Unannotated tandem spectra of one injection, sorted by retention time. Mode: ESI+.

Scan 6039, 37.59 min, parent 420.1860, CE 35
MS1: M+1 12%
strong (>30%): 294.9673 222.9586 258.8320
medium (5-30%): 402.8987 270.9994 240.9624 402.2541 258.1940 294.2847 252.8603 288.2582 277.0864 133.0490
weak (<5%): 257.2920

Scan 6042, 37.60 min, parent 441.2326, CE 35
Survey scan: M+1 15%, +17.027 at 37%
strong (>30%): 423.2036 308.8925 422.2530 146.9812 279.0705 394.9381
medium (5-30%): 396.3220 278.2121 375.2053 397.2943 295.0817 431.8618 377.1902 405.0979

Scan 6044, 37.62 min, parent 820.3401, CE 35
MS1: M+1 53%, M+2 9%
strong (>30%): 797.7337 776.4716 752.3841 802.3325 722.2811 809.0521 743.8026 489.2664 658.2820 783.0761
medium (5-30%): 775.0354 573.2404 647.4495 691.1319

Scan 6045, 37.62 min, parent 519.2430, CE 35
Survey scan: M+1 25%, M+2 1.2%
strong (>30%): 502.3301 501.4887 373.0869 459.4249 511.2961 494.1969
medium (5-30%): 310.1364 399.3386 476.5645 462.1619 513.6088 388.1634 484.2846 306.9078

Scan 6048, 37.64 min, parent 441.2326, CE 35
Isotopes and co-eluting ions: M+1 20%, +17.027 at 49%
strong (>30%): 308.8145 423.2055 146.9183 375.1476
medium (5-30%): 279.1039 395.1699 321.2058 431.9925 397.2512 422.3641 396.3725 405.1058 368.2702 424.1942

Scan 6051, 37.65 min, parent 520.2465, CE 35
strong (>30%): 502.3368
medium (5-30%): 308.1104 388.3172 306.7952 511.1050 389.7137 271.1523 358.2548 161.1674 254.1155 435.3769 503.3478 272.1667 303.2404

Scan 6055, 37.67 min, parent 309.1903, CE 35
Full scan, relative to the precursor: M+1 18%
strong (>30%): 291.0948 164.9874 281.0732 146.9362 263.0984
medium (5-30%): 137.0072 300.3234 243.1973 279.2412 129.0631 293.8955 273.1131 277.1665 265.2200

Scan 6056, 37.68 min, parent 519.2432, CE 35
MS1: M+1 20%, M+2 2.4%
strong (>30%): 502.2955 388.0748 476.3293
medium (5-30%): 497.9645 307.8832 445.2906 490.2778 207.8598 247.7660 272.2823 161.2087 306.9268 358.0796 444.2236

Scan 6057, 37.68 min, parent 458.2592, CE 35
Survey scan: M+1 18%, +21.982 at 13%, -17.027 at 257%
strong (>30%): 306.1344 440.3600 439.3103 440.9754
medium (5-30%): 413.3706 339.8623 323.0125 448.3188 288.2215 341.1244 338.8100 271.9529 321.8953 213.1176

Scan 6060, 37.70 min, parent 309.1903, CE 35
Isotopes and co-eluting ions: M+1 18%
strong (>30%): 291.1007 147.0563 165.1176 287.0672
medium (5-30%): 292.1671 128.9391 300.1284 276.9252 179.0927 265.1185 300.7660 294.1409 267.2286 247.1066

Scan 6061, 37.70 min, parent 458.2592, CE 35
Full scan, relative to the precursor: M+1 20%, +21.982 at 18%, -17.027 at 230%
strong (>30%): 306.2633 440.3312 441.0349 308.8355
medium (5-30%): 439.2169 288.2567 213.1208 413.3298 339.9213 290.2484 321.2850 249.1826 322.1522 414.0897

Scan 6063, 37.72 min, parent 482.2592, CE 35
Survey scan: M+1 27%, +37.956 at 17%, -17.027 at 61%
strong (>30%): 464.1554 153.1460 249.0557
medium (5-30%): 320.1725 333.0209 418.7087 400.6933 473.5527 368.0519 319.1383 436.4422 307.1946 438.1090 422.3705

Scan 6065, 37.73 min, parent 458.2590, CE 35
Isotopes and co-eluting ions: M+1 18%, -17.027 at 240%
strong (>30%): 306.2128 440.3300 439.2678
medium (5-30%): 441.1060 308.7318 288.1570 290.1315 413.3222 322.0420 339.7339 414.3303 448.6995 272.2317 320.7759

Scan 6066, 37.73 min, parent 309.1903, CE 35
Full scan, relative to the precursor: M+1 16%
strong (>30%): 291.0726 146.8741
medium (5-30%): 248.9836 129.0396 165.1268 180.0499 294.1006 300.0867 277.1539 263.2100 269.1543 265.9750 273.2631 281.2079

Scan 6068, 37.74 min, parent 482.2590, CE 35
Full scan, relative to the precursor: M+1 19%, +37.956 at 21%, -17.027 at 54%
strong (>30%): 464.2145 153.1071 249.0396 320.2867
medium (5-30%): 446.7628 473.2250 416.4056 315.1458 231.1017 419.2174 465.3801 307.0861 297.0354 383.1793

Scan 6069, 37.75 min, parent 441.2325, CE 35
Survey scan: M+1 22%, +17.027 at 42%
strong (>30%): 424.3665 322.0938 412.1632 398.2023 280.1695
medium (5-30%): 292.2098 433.3095 352.0883 425.3253 375.9384 146.8865 406.4395 426.1593 310.0898

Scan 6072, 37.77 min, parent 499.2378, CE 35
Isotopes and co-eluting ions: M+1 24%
strong (>30%): 323.1970 321.1429 482.2296 481.3465 433.2777
medium (5-30%): 447.2816 337.1297 479.2794 367.3130 433.9760 160.9389 455.4306 454.3943 311.1869

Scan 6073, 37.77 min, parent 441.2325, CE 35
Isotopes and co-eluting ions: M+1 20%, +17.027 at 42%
strong (>30%): 424.2904 280.1715 322.1833 398.2544
medium (5-30%): 433.2952 423.2744 412.1729 406.9464 292.2701 376.9896 352.2115 399.1895 361.2095 149.0656

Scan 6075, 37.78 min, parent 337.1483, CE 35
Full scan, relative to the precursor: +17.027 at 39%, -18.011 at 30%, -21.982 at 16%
strong (>30%): 321.2135 320.2188 177.0541
medium (5-30%): 303.3262 322.1638 304.0892 193.0394 293.1516 127.1042 233.9454 136.0976 307.0719 249.0637 145.0858

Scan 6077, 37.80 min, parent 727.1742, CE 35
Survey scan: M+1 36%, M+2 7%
strong (>30%): 317.1942 479.1133 433.1288 595.2359 271.0921
medium (5-30%): 565.2318 547.1682 359.1945

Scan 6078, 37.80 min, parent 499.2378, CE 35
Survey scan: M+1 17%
strong (>30%): 323.1514 480.9949
medium (5-30%): 482.2758 433.2600 320.7175 440.1042 338.9687 436.3237 336.4034 337.2010 463.3725 365.1949 447.1830 455.2668

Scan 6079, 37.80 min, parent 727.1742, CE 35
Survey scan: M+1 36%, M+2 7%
strong (>30%): 317.1047 479.1005 433.1619 595.1588
medium (5-30%): 271.1122 565.1160 480.1708 318.2113 359.0815 547.1718 434.1630 596.2120 566.1718

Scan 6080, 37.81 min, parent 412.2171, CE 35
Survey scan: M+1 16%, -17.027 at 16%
strong (>30%): 394.8133 294.9601 263.0696 322.2032
medium (5-30%): 258.8979 249.1653 393.4795 233.0186 316.8974 323.2626 367.3105 231.1082
weak (<5%): 262.2876 280.1423

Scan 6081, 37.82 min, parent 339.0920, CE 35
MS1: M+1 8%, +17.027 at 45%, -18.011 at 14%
strong (>30%): 321.2072 176.9646
medium (5-30%): 302.9981 322.2166 329.8746 304.1562 145.0690 163.0112 199.0698 293.2720 261.1664 135.9164 264.0682
weak (<5%): 275.2376

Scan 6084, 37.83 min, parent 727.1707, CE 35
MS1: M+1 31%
strong (>30%): 317.0915 479.1195
medium (5-30%): 565.1080 595.1299 433.1645 480.1134 318.2229 359.1361 271.1873 547.1602
weak (<5%): 566.1783

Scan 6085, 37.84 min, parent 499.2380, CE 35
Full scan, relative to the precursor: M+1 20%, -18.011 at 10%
strong (>30%): 323.1415 481.3510 320.9843 447.3010 339.0624 160.9081 412.3352 461.3993
medium (5-30%): 381.1274 482.3501 286.1457 423.9061 319.0554 438.7192

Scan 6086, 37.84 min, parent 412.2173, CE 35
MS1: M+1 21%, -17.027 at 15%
strong (>30%): 394.6535 295.0020 263.0152
medium (5-30%): 322.2180 233.0593 249.0032 258.9443 323.2753 367.1949 258.2389 163.0153
weak (<5%): 317.0855 353.3237 230.9363

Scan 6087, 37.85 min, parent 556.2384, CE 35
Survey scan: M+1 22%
strong (>30%): 520.9584 341.0103 538.3215
medium (5-30%): 323.2139 311.0250 394.3309 520.2341 537.2695 393.0940 358.8888 546.7075 317.1010 399.7454 533.9697

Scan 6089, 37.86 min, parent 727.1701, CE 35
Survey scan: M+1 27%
strong (>30%): 317.1243 479.1075
medium (5-30%): 565.0570 359.2183 547.2682
weak (<5%): 433.1946

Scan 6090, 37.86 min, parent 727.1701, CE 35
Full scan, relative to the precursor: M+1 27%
strong (>30%): 317.1100 479.0829
medium (5-30%): 565.1136 359.2251 547.1394
weak (<5%): 480.1979 318.2491 302.0724

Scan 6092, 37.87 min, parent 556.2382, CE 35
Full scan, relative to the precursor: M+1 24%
strong (>30%): 521.1147 520.4501 341.1180 538.3839 323.1530
medium (5-30%): 537.7066 311.2338 470.2141 503.2156 394.2859 482.5196 417.2439 545.4216 546.7165

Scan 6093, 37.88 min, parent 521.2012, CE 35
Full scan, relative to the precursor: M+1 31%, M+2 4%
strong (>30%): 345.1516 504.3185 503.3729
medium (5-30%): 359.3948 478.3914 486.1909 325.1636 333.1321 274.0974 360.3328 505.4848 458.2657 346.2242 277.2687

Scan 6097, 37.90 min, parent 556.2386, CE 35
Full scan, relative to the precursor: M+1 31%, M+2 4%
strong (>30%): 521.0310 520.1863 539.4488 546.5490 537.8332 538.4345 522.5590 512.4484 470.4122 453.3749 249.0549 238.9408 321.9751 311.2947

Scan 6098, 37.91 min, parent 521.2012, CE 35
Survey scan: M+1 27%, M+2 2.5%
strong (>30%): 345.2222 504.3669 478.4110 346.2103 360.2268 325.2345
medium (5-30%): 447.9836 489.4529 401.2246 440.9001 188.1261 383.2111 317.9066 359.2053

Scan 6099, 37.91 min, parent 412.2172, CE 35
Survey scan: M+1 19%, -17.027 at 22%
strong (>30%): 294.9735 394.9422 394.3062 262.8876
medium (5-30%): 249.0356 317.1194 323.3276 258.8304 232.9945 402.7971 367.0393 294.2064 393.4061 353.2167

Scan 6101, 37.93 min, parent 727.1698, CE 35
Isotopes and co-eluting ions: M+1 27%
strong (>30%): 317.0804 318.0877 481.1066 480.1765 319.2159 479.1535
medium (5-30%): 566.1310 567.1611 565.0412 360.1476 549.2088 359.1855 548.2254
weak (<5%): 547.2330

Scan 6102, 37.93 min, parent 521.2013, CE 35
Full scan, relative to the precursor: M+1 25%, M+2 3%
strong (>30%): 345.2343 504.2803 503.4197 513.0212 478.3205 360.2604 477.3365
medium (5-30%): 505.4598 346.1946 325.2135 461.4819 486.2751 324.2568 169.9977

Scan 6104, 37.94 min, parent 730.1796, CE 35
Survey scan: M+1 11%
strong (>30%): 318.1290 317.1067 481.1180 319.1182 480.2232 482.1956 479.2544 567.1176
medium (5-30%): 320.1953 568.2209 549.1967 361.1486 548.3152 566.0432

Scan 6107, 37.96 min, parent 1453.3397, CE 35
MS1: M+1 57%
strong (>30%): 1432.6038 1434.5663 1197.3168 1307.7587

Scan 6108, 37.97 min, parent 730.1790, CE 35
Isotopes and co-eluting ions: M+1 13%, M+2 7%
strong (>30%): 317.1597 318.1650 481.0958 319.1003 480.1752 479.1516
medium (5-30%): 482.2432 567.1661 320.2141 568.0824 566.1701 549.2776 548.2916 360.2331

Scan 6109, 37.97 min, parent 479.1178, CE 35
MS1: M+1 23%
strong (>30%): 317.0995

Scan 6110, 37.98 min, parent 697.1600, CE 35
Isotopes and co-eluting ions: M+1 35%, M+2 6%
strong (>30%): 287.0006 449.0652
medium (5-30%): 535.1682 517.2845 329.2607
weak (<5%): 678.2410 679.3549 431.1088

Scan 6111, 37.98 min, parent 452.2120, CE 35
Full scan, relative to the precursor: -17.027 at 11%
strong (>30%): 417.0583 399.1045 288.2330
medium (5-30%): 434.3125 249.0671 306.0926 133.0626 416.0236 151.1077 398.2685 272.2023 433.4952 270.2174 276.9648

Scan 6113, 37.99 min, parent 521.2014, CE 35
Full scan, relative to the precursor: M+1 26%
strong (>30%): 345.2679 503.2852 359.1937 502.2903
medium (5-30%): 315.2562 341.1353 296.7805 311.1686 323.0865 477.5063 488.2309 273.1864 389.2372 161.0955

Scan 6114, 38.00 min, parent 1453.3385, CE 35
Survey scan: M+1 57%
strong (>30%): 1394.5493 1261.6301 1077.8943
medium (5-30%): 1301.9534

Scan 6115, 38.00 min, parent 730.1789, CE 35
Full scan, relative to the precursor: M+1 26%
strong (>30%): 318.1396 317.0941 481.1707 319.1349 480.1908 482.1603 320.2380
medium (5-30%): 567.1486 479.1409 568.1912 565.1111 566.0576 550.1634 548.2739

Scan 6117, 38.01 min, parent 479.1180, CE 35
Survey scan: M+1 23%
strong (>30%): 317.1190

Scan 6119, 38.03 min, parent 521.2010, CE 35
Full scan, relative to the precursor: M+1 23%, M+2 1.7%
strong (>30%): 345.2974 503.2922 359.2589
medium (5-30%): 273.1125 511.6838 389.0880 502.3273 477.4958 341.0651 161.0468 315.0708 381.2471 311.3299 461.1346

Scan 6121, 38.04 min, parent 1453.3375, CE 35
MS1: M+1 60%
strong (>30%): 1047.4532

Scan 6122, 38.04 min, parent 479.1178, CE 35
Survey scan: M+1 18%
strong (>30%): 317.1138

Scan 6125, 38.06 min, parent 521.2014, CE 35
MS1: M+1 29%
strong (>30%): 345.1445 503.2726 359.3004
medium (5-30%): 341.1141 273.1711 502.2274 389.3082 485.3098 311.1480 161.0944 315.2874 323.0583 163.1693 388.4323

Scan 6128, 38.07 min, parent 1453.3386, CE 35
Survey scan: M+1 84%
strong (>30%): 1348.1666 1291.6614
medium (5-30%): 1198.2606

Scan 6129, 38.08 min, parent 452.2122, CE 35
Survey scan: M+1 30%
strong (>30%): 417.0599 398.9913
medium (5-30%): 288.1023 434.3010 249.1079 133.0338 306.2698 290.0305 416.1632 151.1196 289.0876 433.3882 398.0871 270.2396

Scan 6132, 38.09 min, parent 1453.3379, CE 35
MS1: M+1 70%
strong (>30%): 864.1467 1421.7252
medium (5-30%): 1204.8052

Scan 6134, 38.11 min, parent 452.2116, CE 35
strong (>30%): 416.8961 399.1054
medium (5-30%): 434.1606 288.2286 289.0895 290.1364 133.0861 433.2000 249.0943 277.0587 306.3073 338.1961 270.1530 424.1895

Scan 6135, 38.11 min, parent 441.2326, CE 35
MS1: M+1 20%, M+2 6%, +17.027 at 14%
strong (>30%): 424.2017 194.1182
medium (5-30%): 398.1510 340.0618 283.1040 298.1651 149.1012 315.9072 371.1613 406.0614 380.3794 279.2229 365.1688 396.0634

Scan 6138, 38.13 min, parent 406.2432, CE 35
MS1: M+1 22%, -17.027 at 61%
strong (>30%): 209.0493 388.1346 226.9792
medium (5-30%): 389.3105 362.2134 397.9390 387.1339 371.1686 334.7642 370.4400 343.2062 378.1907 360.4037 163.0818

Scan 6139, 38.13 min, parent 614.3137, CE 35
strong (>30%): 596.4160 525.4395 595.3620
medium (5-30%): 604.6751 482.4734 603.1634 454.4995 541.5624 481.4567 578.3837 452.0776 341.3250 524.0234 550.5038

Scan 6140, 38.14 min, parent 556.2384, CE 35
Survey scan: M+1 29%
strong (>30%): 471.2449 539.2469 513.2875 475.8087 521.2464
medium (5-30%): 353.1755 453.3551 470.3224 377.3087 395.3458 425.4259 536.2581 309.0363 465.9116

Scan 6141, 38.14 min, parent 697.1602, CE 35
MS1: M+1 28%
strong (>30%): 287.0050 665.5484 449.1687 450.2488 654.5510 535.4634 680.3646
medium (5-30%): 521.4490 288.2300 601.2911 638.8940 679.3747 688.5598 661.4783

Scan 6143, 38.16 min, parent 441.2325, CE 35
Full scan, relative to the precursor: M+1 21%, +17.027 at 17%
strong (>30%): 308.8889 146.9185
medium (5-30%): 423.1490 279.0777 422.2486 397.1813 308.0556 129.1138 332.1660 295.0603
weak (<5%): 405.2907 193.1641 191.0658 333.1527

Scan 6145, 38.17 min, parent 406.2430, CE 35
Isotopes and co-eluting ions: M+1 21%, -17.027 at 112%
strong (>30%): 209.0560 388.1794
medium (5-30%): 227.2287 397.2783 362.2491 361.1021 334.9356 389.0845 226.1613 398.2816 353.0471 359.9706 150.9654 178.7861

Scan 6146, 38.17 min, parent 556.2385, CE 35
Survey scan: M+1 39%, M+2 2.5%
strong (>30%): 513.2621 539.3157 471.2469 538.3306 436.4439 453.2949
medium (5-30%): 470.4952 519.9498 497.2468 449.0361 425.4832 311.2447 324.2529 521.0847

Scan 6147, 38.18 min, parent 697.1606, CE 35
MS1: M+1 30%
strong (>30%): 449.0685 665.3626 450.0972 286.9963 288.2564 679.4201 535.1524
medium (5-30%): 680.4754 551.6923 521.4482 528.5095 651.7770 676.4299 312.1299

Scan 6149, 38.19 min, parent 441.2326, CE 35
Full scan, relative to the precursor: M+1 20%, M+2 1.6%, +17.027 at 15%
strong (>30%): 308.9122 146.9077
medium (5-30%): 278.9720 129.0396 423.2682 308.0206 422.2212 295.0198 278.2996
weak (<5%): 337.9778 397.0641 332.3146 375.2541

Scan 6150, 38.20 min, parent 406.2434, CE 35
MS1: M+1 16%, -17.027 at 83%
strong (>30%): 209.0745 227.1266 388.4790
medium (5-30%): 362.0298 387.7589 371.2399 335.1073 396.9375 389.2439 362.7182 151.0733 353.2649 384.9025 190.9685

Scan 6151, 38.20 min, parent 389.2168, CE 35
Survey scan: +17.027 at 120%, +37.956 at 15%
strong (>30%): 371.1523 343.1305 226.9562 209.1734
medium (5-30%): 372.2642 345.2556 163.1069 191.1910 287.0515 379.8038 329.1235 327.2195 133.1010 130.9616

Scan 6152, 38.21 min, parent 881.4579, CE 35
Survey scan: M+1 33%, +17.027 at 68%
strong (>30%): 785.1856 494.9678 664.6299 545.1419
medium (5-30%): 789.6465 801.5641 819.5064 617.6063 657.9776 806.5910 835.3894 427.5193 718.9837 689.1461

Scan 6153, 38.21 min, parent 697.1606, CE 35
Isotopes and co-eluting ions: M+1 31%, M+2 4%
strong (>30%): 449.1186 287.1334 665.4310 450.0798
medium (5-30%): 679.4853 535.0899 666.4356 288.1227 680.5453 536.0756 521.4736 329.1967
weak (<5%): 622.3455 682.3280

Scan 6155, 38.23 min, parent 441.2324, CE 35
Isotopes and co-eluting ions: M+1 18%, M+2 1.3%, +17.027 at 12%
strong (>30%): 309.0579 146.8388
medium (5-30%): 129.0780 279.1479 295.0416 423.3365 422.3392 397.1893
weak (<5%): 405.3122 432.3084 332.2170 337.9973 395.4442

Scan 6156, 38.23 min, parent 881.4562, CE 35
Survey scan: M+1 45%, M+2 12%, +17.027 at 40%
strong (>30%): 811.3692 495.3229 864.4520 719.1959 765.4638 819.4571 629.5114 673.1942 863.4452 479.2279 536.7415 537.3503 735.1317 802.4250

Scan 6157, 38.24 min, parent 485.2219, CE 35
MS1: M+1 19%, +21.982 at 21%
strong (>30%): 320.9226 237.0366 466.5404 467.2773 163.0201
medium (5-30%): 339.1298 335.1503 309.0519 320.2627 302.9788 475.8803 323.1357 449.1517 145.0079

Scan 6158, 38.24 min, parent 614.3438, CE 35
strong (>30%): 596.4166 547.4416 595.5678 482.3705 481.3355 570.5682 597.1617
medium (5-30%): 451.9718 525.5563 216.9920 341.2186 219.1031 529.6096 434.9885

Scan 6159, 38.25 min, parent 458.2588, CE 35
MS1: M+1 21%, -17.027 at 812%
strong (>30%): 306.2000 441.2400 415.2675
medium (5-30%): 413.1347 296.1899 307.3022 440.2409 297.1707 325.0296 423.2994 414.3993 279.1841 278.1573 327.2145

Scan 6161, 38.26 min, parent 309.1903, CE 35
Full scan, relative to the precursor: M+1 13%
strong (>30%): 146.9070 291.1407 129.0765
medium (5-30%): 290.0772 165.0976 111.0672 281.0849 263.1520 273.1497 247.1112 180.0264
weak (<5%): 294.2683 245.0702 277.1281

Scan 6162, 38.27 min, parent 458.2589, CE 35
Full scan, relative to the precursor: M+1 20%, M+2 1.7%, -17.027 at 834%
strong (>30%): 440.3680 296.1963 306.1992 413.1241 439.2686
medium (5-30%): 441.2016 278.2278 289.1539 163.0501 414.2985 209.1566 412.0660 288.1779 309.0930

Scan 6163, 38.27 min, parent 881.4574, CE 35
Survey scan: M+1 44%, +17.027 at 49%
strong (>30%): 495.1417 363.1962 799.4818 846.7341 548.3509 645.7781 635.5252 863.2628
medium (5-30%): 819.2940 611.6489 673.1824 339.0692 803.4023 651.2667

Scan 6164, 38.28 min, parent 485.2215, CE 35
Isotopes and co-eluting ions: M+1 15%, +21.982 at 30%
strong (>30%): 320.8940 237.1045 467.2197 338.9705 163.0238 308.8710
medium (5-30%): 466.4247 335.2297 146.8838 144.9862 305.0290 475.8076 353.1976 320.1067

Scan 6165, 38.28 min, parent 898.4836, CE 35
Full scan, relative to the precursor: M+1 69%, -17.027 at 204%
strong (>30%): 653.5917 677.1699
medium (5-30%): 879.7951 655.9272 654.6146 796.6337 848.6841 789.2627 792.3102 826.5778 567.6525 457.4390 454.9684 853.4442

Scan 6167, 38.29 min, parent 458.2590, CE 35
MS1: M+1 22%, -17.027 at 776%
strong (>30%): 440.3380 296.2222 413.2086 306.0902 439.2137 278.2909
medium (5-30%): 441.1493 414.2888 412.1438 288.1387 163.0476 191.9512 308.9229 289.1008

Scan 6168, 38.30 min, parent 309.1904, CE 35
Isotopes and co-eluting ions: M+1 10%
strong (>30%): 146.8601 291.2397 128.9682
medium (5-30%): 164.9512 111.0270 290.2174 263.1075 294.1830 273.1216 109.0019 163.0783 136.9644 267.1842 178.8438

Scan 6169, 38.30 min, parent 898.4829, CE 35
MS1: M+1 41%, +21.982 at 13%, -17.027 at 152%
strong (>30%): 653.4888 880.3047 858.8835 654.3994 853.5250 854.3087 880.9090 736.5697 812.5880 439.3353 703.3652
medium (5-30%): 510.2962 640.6327 413.3821

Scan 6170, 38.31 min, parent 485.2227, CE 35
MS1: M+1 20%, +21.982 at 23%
strong (>30%): 320.9638 338.9598 467.2711 237.1037 162.8712
medium (5-30%): 466.4904 320.3571 308.8845 335.1282 145.0068 146.9397 302.9141 304.9431 287.2810

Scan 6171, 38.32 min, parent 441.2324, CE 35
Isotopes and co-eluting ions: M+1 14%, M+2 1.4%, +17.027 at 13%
strong (>30%): 312.1439 425.2941
medium (5-30%): 322.9137 399.2011 213.0858 231.1368 281.1664 194.1114 434.1177 335.0451
weak (<5%): 146.8868 357.3189 196.0949 353.2206

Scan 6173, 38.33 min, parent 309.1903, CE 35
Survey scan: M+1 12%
strong (>30%): 146.8303 291.1650 128.9414
medium (5-30%): 165.0191 263.0477 290.0514 137.0959 110.9741 294.2545 162.1070 273.3213 264.2614 281.2052
weak (<5%): 289.2859

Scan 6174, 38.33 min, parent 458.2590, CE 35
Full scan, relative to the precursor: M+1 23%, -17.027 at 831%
strong (>30%): 296.2314 440.2945 439.1784 413.3078 278.1624 441.1264 163.0618
medium (5-30%): 306.2066 289.1544 414.4124 287.1100 449.3217 209.0172 308.2791

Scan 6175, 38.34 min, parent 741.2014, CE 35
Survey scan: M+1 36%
strong (>30%): 271.0663

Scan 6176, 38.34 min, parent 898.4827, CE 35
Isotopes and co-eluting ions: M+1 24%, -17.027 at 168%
strong (>30%): 880.3310 686.3305 852.9551 877.9637
medium (5-30%): 876.0726 654.7184 854.1437 778.1830 678.6937 804.1583 483.8387 766.5486 812.0590 735.9748

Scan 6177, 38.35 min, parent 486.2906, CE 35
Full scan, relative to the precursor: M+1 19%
strong (>30%): 308.8393 146.8553
medium (5-30%): 440.9038 468.3039 320.8669 467.3886 307.9568 339.1090 278.8873 321.7908 162.9885 469.2345 193.0170 339.9446

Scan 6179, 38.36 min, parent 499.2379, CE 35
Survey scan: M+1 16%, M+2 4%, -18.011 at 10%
strong (>30%): 481.3955 277.0062 247.1477 480.4131
medium (5-30%): 320.9468 455.2503 307.1122 398.9509 323.0317 377.0670 161.0034 339.0405 306.1147 412.2885

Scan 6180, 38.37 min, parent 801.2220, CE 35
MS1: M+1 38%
strong (>30%): 301.1107
medium (5-30%): 286.0161

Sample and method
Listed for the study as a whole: Petroselinum crispum, blank sample
Acquired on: LTQ-FT (Thermo Fisher Scientific)
Run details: organism: Petroselinum crispum; tissue: shoot; treatment: cultivation shelf grown
Title: LC-MS analysis of parsley
Accession: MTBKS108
